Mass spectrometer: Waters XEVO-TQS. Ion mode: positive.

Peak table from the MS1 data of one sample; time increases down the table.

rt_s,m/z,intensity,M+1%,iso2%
492,316.005,2.3e6,-,-
492,430.766,2.3e6,-,-
492,246.688,2.2e6,-,-
492,350.760,2.1e6,-,-
492,407.533,2.0e6,-,-
495,231.455,3.1e6,-,-
495,260.641,2.9e6,-,-
495,290.787,2.9e6,-,-
495,407.661,2.6e6,-,-
495,246.880,1.9e6,-,-
498,331.751,3.0e6,-,-
498,264.801,2.6e6,-,-
498,274.786,2.6e6,-,-
498,229.086,2.0e6,-,-
501,527.798,3.1e6,-,-
501,336.551,2.7e6,-,-
501,432.047,2.5e6,-,-
501,407.597,2.3e6,-,-
501,231.583,2.2e6,-,-
501,265.249,2.1e6,-,-
504,311.973,3.1e6,-,-
504,527.862,2.9e6,-,-
504,375.274,2.7e6,-,-
504,226.014,2.5e6,-,-
504,446.192,2.3e6,-,-
508,166.617,3.7e6,-,-
508,501.108,3.7e6,-,-
508,246.944,2.9e6,-,-
508,386.859,2.9e6,-,-
508,191.323,2.7e6,-,-
508,228.958,2.2e6,-,-
511,385.451,3.7e6,-,-
511,456.625,3.5e6,-,-
511,312.101,3.2e6,-,-
511,264.993,2.7e6,-,-
511,431.983,2.3e6,-,-
511,278.882,2.2e6,-,-
511,472.946,2.2e6,-,-
511,361.065,1.9e6,-,-
514,280.802,2.6e6,-,-
514,343.976,2.0e6,-,-
514,330.790,2.0e6,-,-
514,457.841,2.0e6,-,-
517,528.118,3.4e6,-,-
517,231.455,2.4e6,-,-
520,430.894,2.4e6,-,-
520,430.958,2.4e6,-,-
520,445.616,2.3e6,-,-
520,431.727,2.3e6,-,-
520,445.552,2.1e6,-,-
523,432.111,2.9e6,-,-
523,431.023,2.6e6,-,-
523,278.754,2.4e6,-,-
523,226.078,2.2e6,-,-
523,466.225,1.9e6,-,-
527,238.943,2.9e6,-,-
527,276.962,2.1e6,-,-
530,274.850,2.7e6,-,-
530,287.075,2.6e6,-,-
530,360.617,2.1e6,-,-
533,278.946,2.4e6,-,-
533,238.815,2.3e6,-,-
533,431.919,2.2e6,-,-
533,350.824,2.0e6,-,-
536,527.990,2.6e6,-,-
536,277.090,2.2e6,-,-
536,274.658,2.1e6,-,-
536,280.674,2.0e6,-,-
539,148.504,2.8e6,-,-
539,431.855,2.7e6,-,-
539,275.042,2.5e6,-,-
539,349.672,2.4e6,-,-
539,349.608,2.4e6,-,-
539,312.293,2.3e6,-,-
539,261.217,2.2e6,-,-
539,265.057,2.2e6,-,-
542,500.916,3.6e6,-,-
542,527.734,3.1e6,-,-
542,330.022,3.0e6,-,-
542,527.670,3.0e6,-,-
542,395.372,2.7e6,-,-
542,346.216,2.4e6,-,-
542,302.052,2.4e6,-,-
542,281.058,2.3e6,-,-
542,500.468,2.1e6,-,-
542,431.791,2.1e6,-,-
542,281.122,1.9e6,-,-
546,330.150,3.0e6,-,-
546,360.233,2.6e6,-,-
546,527.606,2.6e6,-,-
546,290.851,2.5e6,-,-
546,421.486,2.4e6,-,-
546,288.227,2.4e6,-,-
546,330.662,1.9e6,-,-
546,430.958,1.8e6,-,-
549,472.946,2.6e6,-,-
549,336.679,2.5e6,-,-
549,239.071,2.5e6,-,-
549,334.311,2.4e6,-,-
549,264.737,1.7e6,-,-
